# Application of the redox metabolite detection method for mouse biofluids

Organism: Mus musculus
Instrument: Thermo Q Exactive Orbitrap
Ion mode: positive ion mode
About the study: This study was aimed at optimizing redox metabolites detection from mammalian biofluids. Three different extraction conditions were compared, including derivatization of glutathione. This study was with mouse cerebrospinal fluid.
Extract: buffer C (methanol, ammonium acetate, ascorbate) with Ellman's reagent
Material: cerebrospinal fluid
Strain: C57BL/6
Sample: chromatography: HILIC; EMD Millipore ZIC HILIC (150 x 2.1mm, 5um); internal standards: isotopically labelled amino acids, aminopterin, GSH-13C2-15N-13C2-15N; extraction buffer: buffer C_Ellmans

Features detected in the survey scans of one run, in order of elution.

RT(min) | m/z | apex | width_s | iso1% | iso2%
20.45 | 573.219 | 2.7e4 | 41 | - | -
20.45 | 302.902 | 2.1e4 | 20 | - | -
20.45 | 244.190 | 1.9e4 | 24 | - | -
20.47 | 234.869 | 4.6e4 | 27 | - | -
20.47 | 388.803 | 4.0e4 | 29 | - | -
20.47 | 406.804 | 2.8e4 | 27 | - | -
20.47 | 338.852 | 2.4e4 | 35 | - | -
20.50 | 510.741 | 2.1e4 | 23 | - | -
20.50 | 316.869 | 2.0e4 | 23 | - | -
20.50 | 444.769 | 2.0e4 | 20 | - | -
20.50 | 214.180 | 2.0e4 | 41 | - | -
20.50 | 238.891 | 1.9e4 | 18 | - | -
20.52 | 94.930 | 8.1e4 | 26 | - | -
20.52 | 300.841 | 3.5e4 | 27 | - | -
20.52 | 338.805 | 2.6e4 | 15 | - | -
20.52 | 324.829 | 2.4e4 | 17 | - | -
20.52 | 394.846 | 2.4e4 | 30 | - | -
20.52 | 285.200 | 2.2e4 | 14 | - | -
20.52 | 356.806 | 1.9e4 | 9 | - | -
20.52 | 240.096 | 1.9e4 | 26 | - | -
20.55 | 322.831 | 7.0e4 | 26 | - | -
20.55 | 139.018 | 4.5e4 | 17 | - | -
20.55 | 284.837 | 2.8e4 | 23 | - | -
20.55 | 333.165 | 2.6e4 | 42 | - | -
20.55 | 160.152 | 2.1e4 | 33 | - | -
20.55 | 208.181 | 2.0e4 | 18 | - | -
20.57 | 282.839 | 1.0e5 | 21 | - | -
20.57 | 200.894 | 1.0e5 | 32 | - | -
20.57 | 216.868 | 4.4e4 | 18 | - | -
20.57 | 178.873 | 4.3e4 | 18 | - | -
20.57 | 298.813 | 2.9e4 | 17 | - | -
20.57 | 350.847 | 2.8e4 | 26 | - | -
20.57 | 258.884 | 2.8e4 | 18 | - | -
20.57 | 404.777 | 2.3e4 | 20 | - | -
20.57 | 172.919 | 1.9e4 | 17 | - | -
20.57 | 198.923 | 1.9e4 | 18 | - | -
20.60 | 162.899 | 1.0e5 | 29 | - | -
20.60 | 268.863 | 2.8e4 | 32 | - | -
20.60 | 153.066 | 2.0e4 | 11 | - | -
20.60 | 194.877 | 1.9e4 | 24 | - | -
20.63 | 173.165 | 2.0e4 | 23 | - | -
20.63 | 127.123 | 1.9e4 | 29 | - | -
20.65 | 243.980 | 2.9e4 | 35 | - | -
20.65 | 612.181 | 2.5e4 | 59 | - | -
20.65 | 212.912 | 2.0e4 | 15 | - | -
20.65 | 193.122 | 2.0e4 | 35 | - | -
20.65 | 202.892 | 1.9e4 | 21 | - | -
20.65 | 123.092 | 1.8e4 | 24 | - | -
20.73 | 98.984 | 3.7e4 | 14 | - | -
20.75 | 139.018 | 5.1e4 | 17 | - | -
20.78 | 220.133 | 2.4e4 | 44 | - | -
